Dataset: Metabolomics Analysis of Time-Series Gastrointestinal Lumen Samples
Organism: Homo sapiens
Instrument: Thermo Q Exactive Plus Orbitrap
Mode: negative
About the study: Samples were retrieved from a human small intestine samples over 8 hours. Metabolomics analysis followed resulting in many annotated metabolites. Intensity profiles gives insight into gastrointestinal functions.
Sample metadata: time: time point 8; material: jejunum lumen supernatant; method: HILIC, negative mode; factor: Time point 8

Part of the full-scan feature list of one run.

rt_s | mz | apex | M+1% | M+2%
175 | 111.007 | 2.3e5 | - | -
175 | 143.033 | 2.1e5 | - | -
175 | 115.038 | 2.1e5 | - | -
175 | 129.054 | 1.6e5 | - | -
175 | 232.930 | 1.5e5 | - | -
175 | 182.044 | 1.5e5 | - | -
175 | 145.922 | 1.2e5 | - | -
175 | 367.102 | 1.1e5 | - | -
175 | 265.071 | 1.0e5 | - | -
175 | 237.087 | 9.3e4 | - | -
175 | 158.044 | 9.2e4 | - | -
175 | 251.011 | 5.7e5 | 16 | -
175 | 311.168 | 5.4e5 | - | -
175 | 167.033 | 5.2e5 | 11 | -
175 | 247.998 | 4.6e5 | - | -
175 | 153.054 | 4.5e5 | - | -
175 | 133.013 | 4.1e5 | - | -
175 | 75.007 | 3.3e5 | - | -
175 | 245.011 | 3.3e5 | - | -
175 | 123.043 | 3.0e5 | - | -
175 | 259.016 | 2.6e5 | 33 | -
175 | 243.014 | 2.5e5 | 24 | -
175 | 265.147 | 2.4e5 | - | -
175 | 253.071 | 2.4e5 | - | -
175 | 69.033 | 2.3e5 | - | -
175 | 172.956 | 2.2e5 | - | -
175 | 117.035 | 2.1e5 | - | -
175 | 186.076 | 1.8e5 | - | -
175 | 181.049 | 1.8e5 | - | -
175 | 137.059 | 1.7e5 | - | -
175 | 218.029 | 1.6e5 | - | -
175 | 117.927 | 1.6e5 | - | -
175 | 271.081 | 1.6e5 | - | -
175 | 155.033 | 1.3e5 | - | -
175 | 99.043 | 1.0e5 | - | -
175 | 251.055 | 1.0e5 | - | -
175 | 269.066 | 9.5e4 | - | -
175 | 250.071 | 9.5e4 | - | -
175 | 72.992 | 9.0e4 | - | -
175 | 132.866 | 5.5e5 | - | -
175 | 195.012 | 4.7e5 | - | -
175 | 195.028 | 4.4e5 | 11 | -
175 | 175.060 | 3.9e5 | - | -
175 | 165.018 | 3.5e5 | 12 | -
175 | 211.060 | 2.4e5 | - | -
175 | 180.065 | 2.4e5 | - | -
175 | 221.044 | 2.1e5 | 20 | -
175 | 261.060 | 2.0e5 | - | -
175 | 145.049 | 2.0e5 | - | -
175 | 88.039 | 1.9e5 | - | -
175 | 297.152 | 1.8e5 | - | -
175 | 188.092 | 1.8e5 | - | -
175 | 241.071 | 1.7e5 | - | -
175 | 255.134 | 1.5e5 | - | -
175 | 209.044 | 1.5e5 | - | -
175 | 151.038 | 1.4e5 | - | -
175 | 145.030 | 1.4e5 | - | -
175 | 245.066 | 1.3e5 | - | -
175 | 237.076 | 1.3e5 | - | -
175 | 201.075 | 1.2e5 | - | -
175 | 152.034 | 1.1e5 | - | -
175 | 137.023 | 9.8e4 | - | -
175 | 261.077 | 9.7e4 | - | -
175 | 235.060 | 9.6e4 | - | -
175 | 71.012 | 9.5e4 | - | -
175 | 193.034 | 9.3e4 | - | -
175 | 267.086 | 8.9e4 | - | -
176 | 325.183 | 4.1e5 | 23 | -
176 | 117.054 | 2.2e5 | - | -
176 | 140.984 | 1.5e5 | - | -
176 | 228.008 | 1.5e5 | - | -
176 | 121.028 | 1.4e5 | - | -
176 | 171.065 | 1.1e5 | - | -
176 | 229.514 | 6.6e5 | - | -
176 | 220.975 | 4.3e5 | 9 | -
176 | 133.013 | 4.0e5 | - | -
176 | 266.017 | 3.0e5 | 25 | -
176 | 225.039 | 2.8e5 | - | -
176 | 231.015 | 1.6e5 | - | -
176 | 98.905 | 1.4e5 | - | -
176 | 245.513 | 9.7e4 | - | -
176 | 173.080 | 9.5e4 | - | -
176 | 196.024 | 8.9e4 | - | -
177 | 568.293 | 4.3e5 | 34 | -
177 | 184.060 | 2.5e5 | - | -
177 | 87.007 | 2.4e5 | - | -
177 | 163.060 | 2.0e5 | - | -
177 | 305.032 | 1.1e5 | - | -
177 | 194.016 | 1.0e5 | - | -
177 | 197.044 | 1.0e5 | - | -
177 | 183.065 | 3.6e5 | - | -
177 | 154.997 | 2.2e5 | - | -
177 | 356.076 | 2.0e5 | 28 | -
177 | 357.060 | 1.5e5 | 20 | -
177 | 243.050 | 1.1e5 | - | -
177 | 124.986 | 1.0e5 | - | -
178 | 173.961 | 2.3e5 | - | -
178 | 215.055 | 2.3e5 | - | -
178 | 194.995 | 2.1e5 | - | -
178 | 391.123 | 2.0e5 | 23 | 19
